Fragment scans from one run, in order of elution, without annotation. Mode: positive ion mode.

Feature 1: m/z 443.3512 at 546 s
mz 95.0843 intens 7
mz 97.0638 intens 8
mz 119.0833 intens 11
mz 121.0999 intens 8
mz 145.1032 intens 7
mz 146.1093 intens 7
mz 147.1180 intens 16
mz 149.1357 intens 13
mz 173.1301 intens 6
mz 175.1551 intens 7
mz 177.1632 intens 10
mz 187.1514 intens 6
mz 189.1638 intens 27
mz 193.1583 intens 7
mz 203.1790 intens 10
mz 231.1797 intens 12
mz 311.2719 intens 8
mz 377.2609 intens 6
mz 397.3480 intens 25
mz 425.3404 intens 17
mz 441.2967 intens 100
mz 441.3798 intens 9

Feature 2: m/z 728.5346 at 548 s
mz 131.0020 intens 4
mz 149.0142 intens 2
mz 197.1208 intens 5
mz 206.1238 intens 2
mz 243.1407 intens 7
mz 263.2352 intens 5
mz 319.1945 intens 7
mz 337.2040 intens 28
mz 338.2086 intens 4
mz 355.2119 intens 3
mz 374.2585 intens 100
mz 374.7590 intens 48
mz 375.2622 intens 17
mz 376.2510 intens 3
mz 377.2655 intens 58
mz 378.2727 intens 9
mz 551.3962 intens 68
mz 551.8973 intens 43
mz 552.3979 intens 18
mz 552.9133 intens 2
mz 553.4038 intens 2

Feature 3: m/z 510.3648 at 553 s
mz 133.1022 intens 3
mz 135.1166 intens 3
mz 142.0264 intens 100
mz 143.0283 intens 4
mz 147.1177 intens 3
mz 161.1336 intens 3
mz 175.1483 intens 2
mz 187.1500 intens 3
mz 337.1997 intens 3
mz 338.3432 intens 4
mz 341.3045 intens 21
mz 369.3484 intens 55
mz 370.3476 intens 11
mz 374.2572 intens 6
mz 374.7600 intens 3
mz 449.2972 intens 2
mz 477.2971 intens 3
mz 492.3461 intens 7
mz 495.3085 intens 3
mz 507.3235 intens 3
mz 508.3802 intens 4
mz 510.3577 intens 35

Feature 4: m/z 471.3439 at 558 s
mz 111.1113 intens 3
mz 138.0512 intens 4
mz 191.0540 intens 3
mz 192.1019 intens 3
mz 232.1275 intens 3
mz 271.1503 intens 3
mz 272.1789 intens 2
mz 321.2789 intens 2
mz 324.3324 intens 3
mz 328.2303 intens 5
mz 344.1844 intens 19
mz 345.1867 intens 3
mz 349.2475 intens 2
mz 383.2777 intens 2
mz 401.2998 intens 3
mz 442.1819 intens 2
mz 457.2854 intens 3
mz 468.3286 intens 2
mz 468.3795 intens 4
mz 469.2814 intens 4
mz 469.3435 intens 7
mz 471.3439 intens 100

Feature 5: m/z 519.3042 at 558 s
mz 115.0367 intens 3
mz 155.0119 intens 3
mz 171.0691 intens 3
mz 176.9900 intens 5
mz 182.0516 intens 2
mz 184.0747 intens 8
mz 189.1280 intens 2
mz 195.0039 intens 17
mz 251.0303 intens 11
mz 341.1979 intens 3
mz 383.2293 intens 3
mz 388.0640 intens 2
mz 427.2608 intens 7
mz 445.2807 intens 2
mz 477.3297 intens 3
mz 497.5404 intens 3
mz 499.3353 intens 4
mz 503.3191 intens 2
mz 507.5260 intens 3
mz 517.2963 intens 4
mz 517.3643 intens 6
mz 519.3058 intens 100

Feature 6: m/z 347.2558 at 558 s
mz 123.0807 intens 4
mz 123.1192 intens 5
mz 161.1296 intens 4
mz 179.1056 intens 5
mz 215.0622 intens 5
mz 219.1190 intens 4
mz 235.1314 intens 4
mz 237.0828 intens 3
mz 247.2058 intens 4
mz 289.1392 intens 5
mz 291.1560 intens 4
mz 292.2740 intens 3
mz 293.2119 intens 3
mz 303.1734 intens 6
mz 311.2918 intens 4
mz 334.6796 intens 3
mz 336.2277 intens 4
mz 337.2051 intens 15
mz 338.2394 intens 7
mz 340.2492 intens 4
mz 345.2498 intens 6
mz 347.2533 intens 100

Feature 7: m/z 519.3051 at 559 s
mz 176.9924 intens 13
mz 184.0746 intens 7
mz 195.0016 intens 12
mz 196.0054 intens 3
mz 248.0271 intens 3
mz 251.0293 intens 16
mz 253.0448 intens 3
mz 337.2809 intens 3
mz 379.3580 intens 3
mz 393.3481 intens 3
mz 427.2650 intens 6
mz 428.1143 intens 3
mz 445.2683 intens 5
mz 499.3592 intens 3
mz 502.6912 intens 3
mz 503.3480 intens 4
mz 507.4881 intens 3
mz 516.3025 intens 4
mz 517.3007 intens 4
mz 517.3484 intens 14
mz 517.4175 intens 5
mz 519.3073 intens 100

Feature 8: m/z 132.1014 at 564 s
mz 86.0948 intens 90
mz 87.0972 intens 17
mz 132.1003 intens 100

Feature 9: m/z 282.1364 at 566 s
mz 83.0843 intens 12
mz 93.0683 intens 13
mz 173.0722 intens 10
mz 189.1547 intens 9
mz 195.1342 intens 10
mz 200.0839 intens 13
mz 213.0904 intens 10
mz 215.0872 intens 10
mz 215.1177 intens 9
mz 216.1178 intens 13
mz 219.2128 intens 34
mz 222.1186 intens 26
mz 229.1240 intens 36
mz 229.2858 intens 10
mz 231.1217 intens 20
mz 237.2239 intens 16
mz 241.1259 intens 28
mz 243.1182 intens 20
mz 252.1260 intens 100
mz 259.1312 intens 9
mz 264.1248 intens 40
mz 282.1385 intens 79

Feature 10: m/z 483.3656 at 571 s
mz 115.0353 intens 2
mz 202.1069 intens 2
mz 217.1657 intens 1
mz 220.0680 intens 1
mz 233.1499 intens 1
mz 252.9131 intens 1
mz 272.1334 intens 1
mz 319.2699 intens 1
mz 329.2404 intens 1
mz 378.3409 intens 1
mz 391.3117 intens 2
mz 413.2832 intens 1
mz 423.2876 intens 2
mz 439.3091 intens 1
mz 442.1202 intens 2
mz 465.2619 intens 2
mz 465.3510 intens 1
mz 480.2950 intens 1
mz 480.3606 intens 1
mz 481.2814 intens 3
mz 481.3661 intens 29
mz 483.3681 intens 100

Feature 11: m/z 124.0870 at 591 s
mz 81.0703 intens 10
mz 124.0872 intens 100

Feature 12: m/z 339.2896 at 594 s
mz 79.0561 intens 6
mz 81.0679 intens 10
mz 95.0844 intens 16
mz 97.0986 intens 6
mz 112.1217 intens 8
mz 121.1022 intens 6
mz 137.1277 intens 5
mz 142.9892 intens 5
mz 150.1387 intens 8
mz 151.1459 intens 10
mz 153.1293 intens 8
mz 170.9915 intens 6
mz 235.0677 intens 6
mz 247.2385 intens 5
mz 249.1454 intens 6
mz 292.2632 intens 10
mz 293.2659 intens 7
mz 318.7379 intens 14
mz 322.3159 intens 7
mz 337.1611 intens 9
mz 337.3048 intens 9
mz 339.2867 intens 100

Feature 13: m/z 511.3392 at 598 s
mz 98.9866 intens 12
mz 111.1148 intens 9
mz 135.1189 intens 8
mz 155.0095 intens 100
mz 172.1035 intens 9
mz 173.0199 intens 12
mz 189.1757 intens 8
mz 194.1156 intens 10
mz 206.1166 intens 9
mz 229.0475 intens 66
mz 369.3523 intens 9
mz 370.3437 intens 8
mz 437.2978 intens 12
mz 455.8299 intens 8
mz 492.3939 intens 13
mz 493.3946 intens 8
mz 508.4077 intens 17
mz 509.2092 intens 8
mz 509.3331 intens 10
mz 509.3621 intens 10
mz 509.4100 intens 48
mz 511.3414 intens 95

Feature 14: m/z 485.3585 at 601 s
mz 85.0278 intens 1
mz 288.1902 intens 1
mz 291.2054 intens 1
mz 302.6965 intens 1
mz 313.2765 intens 1
mz 373.6520 intens 1
mz 375.9406 intens 1
mz 395.2589 intens 1
mz 406.2213 intens 1
mz 427.3558 intens 1
mz 441.3586 intens 1
mz 441.4793 intens 1
mz 453.3641 intens 1
mz 455.6518 intens 1
mz 456.3488 intens 1
mz 465.3600 intens 1
mz 482.3704 intens 4
mz 482.4207 intens 1
mz 483.1748 intens 1
mz 483.3221 intens 3
mz 483.3781 intens 26
mz 485.3597 intens 100

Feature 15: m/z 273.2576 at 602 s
mz 95.0835 intens 31
mz 107.0801 intens 24
mz 109.0995 intens 30
mz 121.0997 intens 19
mz 123.1163 intens 19
mz 133.0981 intens 18
mz 135.1132 intens 8
mz 140.1404 intens 9
mz 147.1179 intens 26
mz 149.1302 intens 13
mz 161.1341 intens 14
mz 163.1462 intens 10
mz 179.1882 intens 9
mz 181.9706 intens 13
mz 191.1753 intens 17
mz 204.1861 intens 18
mz 215.2493 intens 9
mz 217.1934 intens 29
mz 240.1235 intens 20
mz 256.1180 intens 10
mz 256.2764 intens 16
mz 273.2596 intens 100

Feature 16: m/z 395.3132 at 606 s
mz 128.0631 intens 1
mz 133.1067 intens 1
mz 137.1288 intens 1
mz 149.1411 intens 1
mz 187.1318 intens 1
mz 196.0645 intens 2
mz 250.1678 intens 1
mz 264.0731 intens 1
mz 266.2922 intens 1
mz 269.2225 intens 1
mz 310.1035 intens 1
mz 341.2085 intens 1
mz 357.2222 intens 1
mz 371.4438 intens 1
mz 373.2793 intens 2
mz 375.7148 intens 1
mz 378.3039 intens 1
mz 381.7424 intens 1
mz 393.1857 intens 1
mz 393.2434 intens 8
mz 393.3018 intens 3
mz 395.3129 intens 100

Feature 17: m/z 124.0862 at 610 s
mz 123.0903 intens 33
mz 123.8586 intens 8
mz 123.9596 intens 5
mz 124.0383 intens 32
mz 124.0857 intens 100

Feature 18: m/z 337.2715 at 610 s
mz 84.0902 intens 3
mz 99.0775 intens 4
mz 111.1162 intens 6
mz 147.0982 intens 4
mz 159.1157 intens 5
mz 163.1459 intens 4
mz 165.0127 intens 4
mz 169.1219 intens 4
mz 171.1133 intens 4
mz 173.1312 intens 4
mz 174.9992 intens 5
mz 233.2314 intens 3
mz 236.1741 intens 4
mz 265.2492 intens 5
mz 271.3052 intens 5
mz 290.2452 intens 6
mz 317.2839 intens 3
mz 327.7691 intens 5
mz 328.2646 intens 4
mz 334.7882 intens 4
mz 335.2592 intens 35
mz 337.2705 intens 100

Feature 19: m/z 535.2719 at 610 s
mz 135.1202 intens 3
mz 142.0258 intens 13
mz 145.0980 intens 2
mz 366.3699 intens 2
mz 397.3805 intens 9
mz 398.3953 intens 2
mz 404.2003 intens 2
mz 409.3427 intens 2
mz 433.2343 intens 3
mz 447.2157 intens 6
mz 448.2657 intens 4
mz 463.2368 intens 2
mz 463.2866 intens 4
mz 464.2879 intens 3
mz 476.2585 intens 6
mz 477.2585 intens 2
mz 478.2345 intens 2
mz 507.2807 intens 3
mz 520.2505 intens 2
mz 521.2472 intens 2
mz 533.3250 intens 5
mz 535.2688 intens 100

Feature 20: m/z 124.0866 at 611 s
mz 123.0541 intens 17
mz 123.0909 intens 20
mz 124.0404 intens 22
mz 124.0856 intens 100

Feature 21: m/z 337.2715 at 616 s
mz 95.0819 intens 2
mz 97.1016 intens 1
mz 109.1048 intens 1
mz 165.1524 intens 1
mz 188.0939 intens 1
mz 196.1700 intens 1
mz 197.1209 intens 1
mz 233.2274 intens 2
mz 245.2321 intens 2
mz 269.2485 intens 1
mz 270.2461 intens 1
mz 271.1716 intens 1
mz 294.2446 intens 2
mz 303.2376 intens 2
mz 305.0548 intens 1
mz 313.2016 intens 2
mz 317.2998 intens 2
mz 321.3203 intens 2
mz 324.1617 intens 1
mz 335.2579 intens 4
mz 335.2970 intens 2
mz 337.2707 intens 100

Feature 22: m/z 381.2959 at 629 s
mz 85.0628 intens 6
mz 131.0007 intens 5
mz 153.0301 intens 6
mz 170.9991 intens 9
mz 179.1235 intens 6
mz 182.9887 intens 5
mz 189.0045 intens 15
mz 198.0175 intens 5
mz 203.0238 intens 11
mz 207.0117 intens 5
mz 213.0385 intens 7
mz 295.1133 intens 5
mz 338.3311 intens 5
mz 339.1778 intens 22
mz 340.1810 intens 6
mz 341.1849 intens 6
mz 357.1961 intens 19
mz 358.2055 intens 8
mz 359.1914 intens 27
mz 379.2653 intens 12
mz 379.3080 intens 7
mz 381.2951 intens 100

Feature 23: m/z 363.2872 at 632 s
mz 99.1157 intens 6
mz 103.0722 intens 2
mz 130.9998 intens 3
mz 149.0243 intens 3
mz 150.0246 intens 4
mz 177.1595 intens 4
mz 205.0202 intens 4
mz 217.1586 intens 3
mz 264.1901 intens 4
mz 269.0713 intens 3
mz 270.2228 intens 3
mz 318.2708 intens 4
mz 333.2924 intens 5
mz 334.3119 intens 3
mz 339.2222 intens 7
mz 340.2282 intens 6
mz 341.1780 intens 4
mz 353.2112 intens 3
mz 357.2308 intens 4
mz 361.2357 intens 5
mz 361.2747 intens 10
mz 363.2838 intens 100

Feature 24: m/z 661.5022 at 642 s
mz 177.0984 intens 3
mz 184.0736 intens 2
mz 292.1996 intens 2
mz 315.1929 intens 2
mz 337.2345 intens 16
mz 338.2450 intens 5
mz 355.2626 intens 6
mz 365.2651 intens 2
mz 366.1439 intens 2
mz 381.2397 intens 3
mz 521.4678 intens 3
mz 547.3500 intens 3
mz 551.3338 intens 4
mz 552.3438 intens 2
mz 627.4894 intens 5
mz 643.4498 intens 2
mz 649.2197 intens 2
mz 658.4464 intens 7
mz 659.1005 intens 2
mz 659.3947 intens 3
mz 659.4799 intens 23
mz 661.5005 intens 100

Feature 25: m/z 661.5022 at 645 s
mz 107.0948 intens 2
mz 184.0732 intens 3
mz 188.1137 intens 3
mz 335.2203 intens 3
mz 337.2329 intens 56
mz 338.2372 intens 17
mz 340.2394 intens 3
mz 347.2569 intens 15
mz 353.2850 intens 2
mz 358.3135 intens 3
mz 359.2164 intens 3
mz 365.2527 intens 2
mz 382.2677 intens 3
mz 505.3295 intens 2
mz 509.7713 intens 2
mz 551.3224 intens 3
mz 577.5042 intens 3
mz 607.3791 intens 3
mz 627.4976 intens 3
mz 658.4741 intens 14
mz 659.4831 intens 28
mz 661.5038 intens 100

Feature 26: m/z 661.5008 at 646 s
mz 137.0681 intens 1
mz 336.2202 intens 2
mz 337.1904 intens 2
mz 337.2350 intens 67
mz 338.2386 intens 14
mz 339.2417 intens 2
mz 347.2541 intens 18
mz 348.2594 intens 6
mz 355.2639 intens 2
mz 363.2457 intens 3
mz 381.2531 intens 3
mz 383.1410 intens 1
mz 551.3351 intens 1
mz 620.4578 intens 2
mz 657.4620 intens 1
mz 658.4748 intens 6
mz 659.4003 intens 2
mz 659.4871 intens 15
mz 659.7206 intens 2
mz 661.5009 intens 100

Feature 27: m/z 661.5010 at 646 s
mz 337.2350 intens 74
mz 338.2378 intens 13
mz 347.2558 intens 13
mz 348.2597 intens 3
mz 349.2643 intens 2
mz 353.2252 intens 2
mz 658.4761 intens 2
mz 659.4221 intens 2
mz 659.4888 intens 9
mz 661.5014 intens 100

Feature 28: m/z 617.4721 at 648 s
mz 123.0823 intens 6
mz 165.0855 intens 4
mz 211.0340 intens 7
mz 288.9223 intens 5
mz 292.2398 intens 7
mz 319.2216 intens 35
mz 321.2382 intens 41
mz 322.2409 intens 9
mz 338.2406 intens 4
mz 405.3497 intens 5
mz 438.8023 intens 6
mz 457.3268 intens 4
mz 497.3282 intens 4
mz 517.3856 intens 5
mz 532.4465 intens 5
mz 554.6215 intens 5
mz 599.5214 intens 5
mz 614.4348 intens 9
mz 614.5015 intens 5
mz 615.4053 intens 6
mz 615.4584 intens 38
mz 617.4703 intens 100

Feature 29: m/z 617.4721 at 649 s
mz 87.0987 intens 5
mz 204.0876 intens 13
mz 209.1617 intens 6
mz 254.1450 intens 5
mz 257.2013 intens 5
mz 287.2434 intens 6
mz 293.2172 intens 5
mz 319.2226 intens 67
mz 320.2248 intens 10
mz 321.2401 intens 40
mz 375.2797 intens 5
mz 387.2382 intens 5
mz 495.6870 intens 5
mz 513.2322 intens 5
mz 524.2380 intens 9
mz 548.4388 intens 5
mz 578.2542 intens 5
mz 597.4557 intens 5
mz 614.4467 intens 18
mz 615.3891 intens 14
mz 615.4594 intens 51
mz 617.4690 intens 100

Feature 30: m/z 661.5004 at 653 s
mz 114.0675 intens 3
mz 177.1106 intens 2
mz 221.1272 intens 2
mz 240.1272 intens 2
mz 282.1652 intens 3
mz 283.2084 intens 2
mz 337.2341 intens 64
mz 338.2375 intens 13
mz 339.2370 intens 5
mz 347.2585 intens 14
mz 348.2495 intens 3
mz 358.4167 intens 2
mz 381.2555 intens 5
mz 406.2457 intens 2
mz 524.5021 intens 5
mz 525.5184 intens 2
mz 551.3405 intens 3
mz 605.7848 intens 2
mz 658.4670 intens 3
mz 659.3768 intens 2
mz 659.4822 intens 14
mz 661.5012 intens 100

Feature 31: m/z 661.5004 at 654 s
mz 109.1030 intens 2
mz 145.1003 intens 3
mz 184.0731 intens 4
mz 215.1496 intens 3
mz 245.1573 intens 2
mz 264.1322 intens 2
mz 337.2357 intens 68
mz 338.2385 intens 9
mz 339.2401 intens 4
mz 347.2521 intens 15
mz 348.2589 intens 5
mz 353.2311 intens 3
mz 381.2556 intens 5
mz 491.4088 intens 2
mz 522.4775 intens 2
mz 524.5031 intens 6
mz 628.3091 intens 2
mz 658.4669 intens 6
mz 658.5141 intens 2
mz 659.3460 intens 2
mz 659.4855 intens 30
mz 661.5023 intens 100

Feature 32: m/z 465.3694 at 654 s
mz 149.0769 intens 7
mz 167.0641 intens 6
mz 215.1353 intens 8
mz 216.1374 intens 8
mz 233.0977 intens 5
mz 248.1103 intens 5
mz 263.1197 intens 15
mz 333.2673 intens 7
mz 354.3293 intens 6
mz 373.1936 intens 6
mz 391.2653 intens 9
mz 409.1804 intens 7
mz 416.2489 intens 10
mz 417.2531 intens 6
mz 418.2631 intens 8
mz 431.2696 intens 22
mz 462.3520 intens 5
mz 462.4112 intens 6
mz 463.2818 intens 8
mz 463.3396 intens 9
mz 463.3716 intens 12
mz 465.3657 intens 100

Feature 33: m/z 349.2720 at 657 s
mz 88.1148 intens 11
mz 112.0429 intens 23
mz 156.0726 intens 11
mz 158.9507 intens 12
mz 184.1655 intens 12
mz 191.0676 intens 8
mz 218.1715 intens 8
mz 233.9996 intens 9
mz 238.8862 intens 9
mz 246.8792 intens 7
mz 271.0514 intens 13
mz 275.0742 intens 10
mz 301.2869 intens 11
mz 305.2013 intens 13
mz 315.6589 intens 12
mz 316.0104 intens 7
mz 322.3075 intens 9
mz 336.7074 intens 14
mz 341.2364 intens 9
mz 347.2551 intens 15
mz 347.2904 intens 10
mz 349.2681 intens 100

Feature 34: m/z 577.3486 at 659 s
mz 86.0980 intens 5
mz 95.0829 intens 5
mz 108.0925 intens 7
mz 110.0724 intens 5
mz 130.0521 intens 8
mz 131.0717 intens 9
mz 141.1123 intens 5
mz 142.0522 intens 9
mz 149.1011 intens 5
mz 184.1023 intens 5
mz 186.0809 intens 5
mz 300.1695 intens 5
mz 338.1872 intens 6
mz 352.2680 intens 6
mz 353.1991 intens 5
mz 556.4308 intens 7
mz 574.3994 intens 6
mz 574.4439 intens 9
mz 575.3325 intens 15
mz 575.3896 intens 8
mz 575.4573 intens 6
mz 577.3475 intens 100

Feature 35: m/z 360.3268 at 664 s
mz 105.0710 intens 23
mz 109.1038 intens 6
mz 122.0957 intens 33
mz 174.1208 intens 3
mz 175.1043 intens 3
mz 190.0355 intens 3
mz 208.9760 intens 5
mz 217.1922 intens 4
mz 238.9903 intens 3
mz 239.1796 intens 3
mz 245.0295 intens 4
mz 247.0915 intens 5
mz 256.2662 intens 6
mz 271.9081 intens 4
mz 298.2746 intens 4
mz 299.2020 intens 3
mz 310.1453 intens 4
mz 312.7582 intens 4
mz 350.2620 intens 6
mz 358.1644 intens 4
mz 358.2947 intens 3
mz 360.3228 intens 100

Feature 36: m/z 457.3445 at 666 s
mz 87.0568 intens 8
mz 101.0693 intens 6
mz 132.0972 intens 5
mz 133.1048 intens 7
mz 135.1171 intens 6
mz 140.1056 intens 6
mz 149.1307 intens 6
mz 173.0287 intens 6
mz 236.1356 intens 5
mz 240.2678 intens 16
mz 245.8429 intens 7
mz 269.2251 intens 7
mz 281.2249 intens 6
mz 283.2457 intens 12
mz 285.2208 intens 6
mz 298.2570 intens 57
mz 299.2575 intens 8
mz 300.0240 intens 6
mz 354.3071 intens 6
mz 441.3456 intens 8
mz 455.3380 intens 28
mz 457.3470 intens 100

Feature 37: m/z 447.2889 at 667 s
mz 165.0937 intens 6
mz 171.1104 intens 1
mz 188.0433 intens 2
mz 190.0434 intens 1
mz 191.1068 intens 1
mz 202.1178 intens 1
mz 203.1151 intens 1
mz 216.1417 intens 1
mz 230.1538 intens 1
mz 231.1515 intens 1
mz 333.1147 intens 1
mz 387.2719 intens 1
mz 389.2361 intens 1
mz 391.2352 intens 2
mz 392.2437 intens 1
mz 427.3524 intens 3
mz 428.3605 intens 9
mz 429.3734 intens 2
mz 445.2918 intens 1
mz 445.3292 intens 2
mz 445.3759 intens 2
mz 447.2874 intens 100

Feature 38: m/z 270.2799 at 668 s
mz 83.0834 intens 12
mz 84.0879 intens 11
mz 85.0990 intens 5
mz 97.1011 intens 13
mz 111.1160 intens 13
mz 117.0701 intens 9
mz 139.9808 intens 9
mz 148.0877 intens 7
mz 208.0119 intens 8
mz 230.2611 intens 8
mz 246.0712 intens 6
mz 252.1226 intens 6
mz 270.2812 intens 100

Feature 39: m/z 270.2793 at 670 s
mz 145.0928 intens 9
mz 175.1097 intens 9
mz 213.1296 intens 8
mz 224.2462 intens 9
mz 225.1044 intens 5
mz 270.2813 intens 100

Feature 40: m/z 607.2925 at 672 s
mz 121.0933 intens 5
mz 177.0558 intens 9
mz 277.2112 intens 5
mz 317.2095 intens 4
mz 393.1756 intens 4
mz 447.2235 intens 5
mz 449.2250 intens 4
mz 460.2281 intens 12
mz 506.2171 intens 5
mz 520.2716 intens 4
mz 533.2612 intens 4
mz 547.2700 intens 15
mz 548.2697 intens 12
mz 560.3989 intens 4
mz 604.3864 intens 5
mz 604.4188 intens 5
mz 604.4633 intens 6
mz 604.5054 intens 5
mz 604.5634 intens 4
mz 605.3870 intens 7
mz 605.4732 intens 7
mz 607.2904 intens 100

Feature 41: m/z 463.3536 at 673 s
mz 90.0449 intens 6
mz 123.1164 intens 8
mz 137.0435 intens 7
mz 147.1142 intens 6
mz 159.0968 intens 7
mz 160.9885 intens 7
mz 163.1422 intens 9
mz 172.0742 intens 6
mz 189.1631 intens 7
mz 213.0584 intens 8
mz 216.1456 intens 14
mz 297.2180 intens 7
mz 299.0659 intens 7
mz 335.2894 intens 8
mz 362.1523 intens 8
mz 377.2327 intens 11
mz 400.2532 intens 8
mz 430.3513 intens 10
mz 460.7521 intens 6
mz 461.3387 intens 8
mz 461.4078 intens 15
mz 463.3528 intens 100

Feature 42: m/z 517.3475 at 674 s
mz 111.0786 intens 11
mz 120.0816 intens 25
mz 133.0672 intens 12
mz 144.0804 intens 20
mz 165.1661 intens 11
mz 233.0524 intens 12
mz 234.1860 intens 12
mz 237.1103 intens 11
mz 250.1098 intens 13
mz 276.2270 intens 14
mz 281.1357 intens 13
mz 324.2724 intens 25
mz 344.1786 intens 14
mz 359.3333 intens 13
mz 367.2666 intens 14
mz 501.3036 intens 13
mz 501.3960 intens 20
mz 514.3520 intens 12
mz 514.3970 intens 13
mz 515.3472 intens 17
mz 515.3870 intens 27
mz 517.3533 intens 100

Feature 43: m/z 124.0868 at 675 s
mz 123.0924 intens 13
mz 124.0391 intens 52
mz 124.0869 intens 100
mz 124.1100 intens 9

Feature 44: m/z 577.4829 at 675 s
mz 81.0688 intens 18
mz 95.0852 intens 19
mz 121.1029 intens 10
mz 137.0972 intens 8
mz 147.1158 intens 8
mz 152.1560 intens 8
mz 157.0968 intens 8
mz 189.1177 intens 11
mz 216.1349 intens 10
mz 263.2377 intens 14
mz 295.2312 intens 10
mz 297.2407 intens 10
mz 320.3332 intens 8
mz 403.3523 intens 8
mz 557.4665 intens 15
mz 559.4786 intens 10
mz 560.4805 intens 9
mz 574.4503 intens 8
mz 575.3641 intens 9
mz 575.4039 intens 9
mz 575.4600 intens 18
mz 577.4747 intens 100

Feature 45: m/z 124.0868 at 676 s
mz 123.0910 intens 15
mz 123.9654 intens 5
mz 124.0398 intens 25
mz 124.0877 intens 100

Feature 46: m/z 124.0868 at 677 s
mz 115.9641 intens 8
mz 124.0872 intens 100

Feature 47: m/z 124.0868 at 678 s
mz 123.0892 intens 17
mz 124.0404 intens 27
mz 124.0867 intens 100

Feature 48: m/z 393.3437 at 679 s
mz 83.0872 intens 18
mz 95.0839 intens 14
mz 111.1183 intens 13
mz 119.0852 intens 11
mz 121.1024 intens 16
mz 139.1436 intens 9
mz 146.1015 intens 10
mz 149.1260 intens 12
mz 157.0929 intens 11
mz 166.1320 intens 11
mz 185.1156 intens 9
mz 199.1556 intens 9
mz 207.2165 intens 10
mz 222.2438 intens 12
mz 262.2202 intens 10
mz 263.1960 intens 11
mz 299.2648 intens 9
mz 309.2446 intens 10
mz 391.2219 intens 12
mz 391.2854 intens 9
mz 391.3240 intens 11
mz 393.3387 intens 100

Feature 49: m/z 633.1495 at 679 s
mz 163.0768 intens 2
mz 175.1243 intens 2
mz 202.1229 intens 4
mz 216.1372 intens 4
mz 224.0627 intens 4
mz 299.0776 intens 3
mz 301.0602 intens 3
mz 330.1743 intens 2
mz 348.1154 intens 2
mz 351.1684 intens 3
mz 355.0693 intens 3
mz 356.0760 intens 3
mz 357.0652 intens 3
mz 361.0246 intens 4
mz 374.0934 intens 2
mz 494.4374 intens 2
mz 613.4065 intens 3
mz 630.4309 intens 7
mz 630.4795 intens 8
mz 630.5386 intens 6
mz 631.4628 intens 15
mz 633.1481 intens 100

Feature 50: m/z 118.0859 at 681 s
mz 101.9511 intens 5
mz 118.0864 intens 100

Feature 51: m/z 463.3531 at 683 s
mz 105.0451 intens 4
mz 119.0829 intens 5
mz 146.0611 intens 3
mz 185.0136 intens 3
mz 187.1487 intens 3
mz 237.1120 intens 3
mz 244.1734 intens 4
mz 257.2331 intens 3
mz 264.1837 intens 3
mz 318.1762 intens 4
mz 340.1915 intens 4
mz 366.3370 intens 4
mz 421.3098 intens 5
mz 433.3458 intens 8
mz 434.3418 intens 5
mz 436.2289 intens 4
mz 440.2831 intens 4
mz 442.7955 intens 4
mz 445.3733 intens 6
mz 461.3516 intens 11
mz 461.3835 intens 7
mz 463.3518 intens 100

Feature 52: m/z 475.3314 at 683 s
mz 81.0714 intens 4
mz 86.0590 intens 3
mz 133.1006 intens 4
mz 160.0739 intens 4
mz 162.0946 intens 4
mz 186.0925 intens 5
mz 202.1296 intens 3
mz 211.0833 intens 4
mz 216.1420 intens 11
mz 228.1363 intens 5
mz 230.0998 intens 7
mz 248.0689 intens 4
mz 258.1848 intens 100
mz 259.1874 intens 26
mz 304.1710 intens 4
mz 319.1730 intens 4
mz 365.3011 intens 7
mz 417.2519 intens 6
mz 472.3568 intens 4
mz 473.2160 intens 4
mz 473.2997 intens 34
mz 473.3774 intens 6

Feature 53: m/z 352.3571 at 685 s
mz 81.0677 intens 5
mz 85.1003 intens 4
mz 97.1008 intens 5
mz 140.9890 intens 4
mz 156.1380 intens 4
mz 170.1540 intens 14
mz 184.1684 intens 7
mz 191.0697 intens 4
mz 199.0251 intens 3
mz 213.1354 intens 4
mz 218.8159 intens 4
mz 229.1091 intens 4
mz 238.1153 intens 3
mz 241.8149 intens 4
mz 263.2013 intens 4
mz 293.2798 intens 4
mz 310.3170 intens 7
mz 322.2735 intens 4
mz 338.3372 intens 4
mz 350.2785 intens 4
mz 350.3114 intens 7
mz 352.3551 intens 100

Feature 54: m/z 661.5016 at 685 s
mz 164.1210 intens 1
mz 177.0590 intens 1
mz 200.1101 intens 2
mz 224.0936 intens 2
mz 237.1595 intens 1
mz 286.1860 intens 1
mz 319.2205 intens 1
mz 323.1547 intens 1
mz 337.2343 intens 3
mz 338.2246 intens 1
mz 363.2538 intens 1
mz 414.8935 intens 1
mz 481.4273 intens 1
mz 495.2629 intens 2
mz 518.3259 intens 1
mz 549.2679 intens 1
mz 658.3979 intens 1
mz 658.4742 intens 5
mz 658.5492 intens 1
mz 659.4072 intens 2
mz 659.4840 intens 5
mz 661.5001 intens 100

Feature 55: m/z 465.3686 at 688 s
mz 85.0988 intens 2
mz 86.0938 intens 3
mz 119.0860 intens 2
mz 153.0503 intens 2
mz 155.0003 intens 2
mz 175.1150 intens 2
mz 176.1209 intens 2
mz 183.0486 intens 2
mz 207.8979 intens 2
mz 277.2587 intens 2
mz 286.9223 intens 2
mz 370.1381 intens 3
mz 422.3249 intens 2
mz 435.3584 intens 5
mz 445.3662 intens 2
mz 447.0215 intens 2
mz 460.8353 intens 2
mz 462.3005 intens 4
mz 462.3505 intens 2
mz 463.3094 intens 3
mz 463.3577 intens 54
mz 465.3684 intens 100

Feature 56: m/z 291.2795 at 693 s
mz 110.0600 intens 10
mz 121.1012 intens 7
mz 152.0888 intens 9
mz 177.1128 intens 6
mz 193.1924 intens 9
mz 227.7446 intens 12
mz 229.2157 intens 10
mz 260.1744 intens 5
mz 271.8668 intens 7
mz 272.1312 intens 9
mz 291.2783 intens 100

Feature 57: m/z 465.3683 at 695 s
mz 123.0430 intens 14
mz 124.1103 intens 7
mz 171.1178 intens 3
mz 177.0134 intens 3
mz 193.1537 intens 4
mz 212.1194 intens 5
mz 276.1814 intens 4
mz 297.2489 intens 4
mz 302.0214 intens 3
mz 341.2432 intens 4
mz 350.8319 intens 3
mz 405.2984 intens 4
mz 417.3411 intens 14
mz 418.3374 intens 7
mz 435.3539 intens 3
mz 437.3493 intens 3
mz 439.8438 intens 4
mz 449.2785 intens 5
mz 449.3544 intens 4
mz 455.1172 intens 5
mz 463.3575 intens 76
mz 465.3701 intens 100

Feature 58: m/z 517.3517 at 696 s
mz 85.0617 intens 5
mz 105.0763 intens 6
mz 114.0576 intens 4
mz 132.1029 intens 4
mz 153.0498 intens 4
mz 159.1118 intens 4
mz 165.0857 intens 8
mz 175.0986 intens 4
mz 184.0736 intens 14
mz 190.1397 intens 4
mz 204.1036 intens 4
mz 253.0693 intens 4
mz 256.1342 intens 5
mz 375.2892 intens 4
mz 402.3948 intens 6
mz 443.3431 intens 4
mz 457.3215 intens 15
mz 469.2701 intens 4
mz 473.0477 intens 5
mz 515.3663 intens 8
mz 515.8275 intens 4
mz 517.3517 intens 100

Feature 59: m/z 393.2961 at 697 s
mz 84.0803 intens 3
mz 94.0716 intens 3
mz 113.1330 intens 8
mz 119.0869 intens 3
mz 122.0626 intens 3
mz 149.0240 intens 100
mz 149.1358 intens 4
mz 150.0277 intens 8
mz 167.0329 intens 18
mz 168.0379 intens 3
mz 171.1165 intens 3
mz 175.1431 intens 4
mz 201.1790 intens 4
mz 208.9676 intens 3
mz 217.1880 intens 3
mz 220.0956 intens 4
mz 279.1548 intens 4
mz 336.2112 intens 4
mz 373.7246 intens 3
mz 390.7619 intens 3
mz 391.3074 intens 6
mz 393.2977 intens 46

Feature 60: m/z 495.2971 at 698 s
mz 95.0832 intens 3
mz 103.0569 intens 3
mz 157.0944 intens 4
mz 216.0444 intens 3
mz 226.2493 intens 4
mz 229.1169 intens 3
mz 245.1877 intens 3
mz 250.2488 intens 3
mz 262.2245 intens 3
mz 265.1570 intens 3
mz 297.1950 intens 3
mz 355.9633 intens 3
mz 409.2714 intens 4
mz 421.8268 intens 3
mz 432.3710 intens 3
mz 441.2496 intens 4
mz 448.5308 intens 4
mz 453.3449 intens 4
mz 480.3735 intens 3
mz 492.3644 intens 3
mz 493.3612 intens 4
mz 495.2999 intens 100

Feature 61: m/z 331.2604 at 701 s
mz 83.0811 intens 65
mz 147.0763 intens 28
mz 169.0205 intens 65
mz 189.0457 intens 60
mz 240.2685 intens 43
mz 245.2243 intens 50
mz 265.8935 intens 63
mz 276.8765 intens 47
mz 287.2323 intens 100
mz 287.2999 intens 53
mz 290.8974 intens 40
mz 307.9426 intens 58
mz 328.7595 intens 80
mz 329.1813 intens 55

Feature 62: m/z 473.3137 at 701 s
mz 188.0896 intens 13
mz 216.1407 intens 13
mz 228.1344 intens 10
mz 229.0508 intens 10
mz 249.0668 intens 27
mz 256.1664 intens 12
mz 271.1937 intens 10
mz 297.2047 intens 11
mz 299.2291 intens 10
mz 305.1313 intens 22
mz 326.2962 intens 9
mz 361.1965 intens 21
mz 365.2899 intens 10
mz 374.2115 intens 9
mz 389.2172 intens 8
mz 409.3781 intens 7
mz 412.2272 intens 8
mz 415.2493 intens 14
mz 431.2701 intens 10
mz 455.2672 intens 9
mz 471.3521 intens 83
mz 473.3139 intens 100

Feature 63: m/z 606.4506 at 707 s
mz 82.0723 intens 10
mz 166.0512 intens 12
mz 183.1747 intens 14
mz 202.1711 intens 11
mz 243.1984 intens 18
mz 244.1841 intens 12
mz 257.2095 intens 100
mz 258.2139 intens 13
mz 271.2282 intens 16
mz 331.1847 intens 10
mz 350.2505 intens 23
mz 380.2281 intens 10
mz 465.3901 intens 11
mz 465.4455 intens 17
mz 467.2888 intens 10
mz 603.3578 intens 32
mz 603.4323 intens 34
mz 603.5086 intens 16
mz 604.3630 intens 14
mz 604.4290 intens 14
mz 604.4822 intens 10
mz 606.4559 intens 70

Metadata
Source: Mus musculus
MS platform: maXis
Study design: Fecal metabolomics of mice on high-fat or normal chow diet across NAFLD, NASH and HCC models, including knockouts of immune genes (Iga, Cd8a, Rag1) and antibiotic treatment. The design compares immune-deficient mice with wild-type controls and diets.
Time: 2-3 months
Method: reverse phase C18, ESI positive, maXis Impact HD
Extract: ethanol-water (9:1)
Health: TGFbrko
Treatment: normal chow diet
Antibiotics: none
Strain: FVB
Material: feces
Dataset: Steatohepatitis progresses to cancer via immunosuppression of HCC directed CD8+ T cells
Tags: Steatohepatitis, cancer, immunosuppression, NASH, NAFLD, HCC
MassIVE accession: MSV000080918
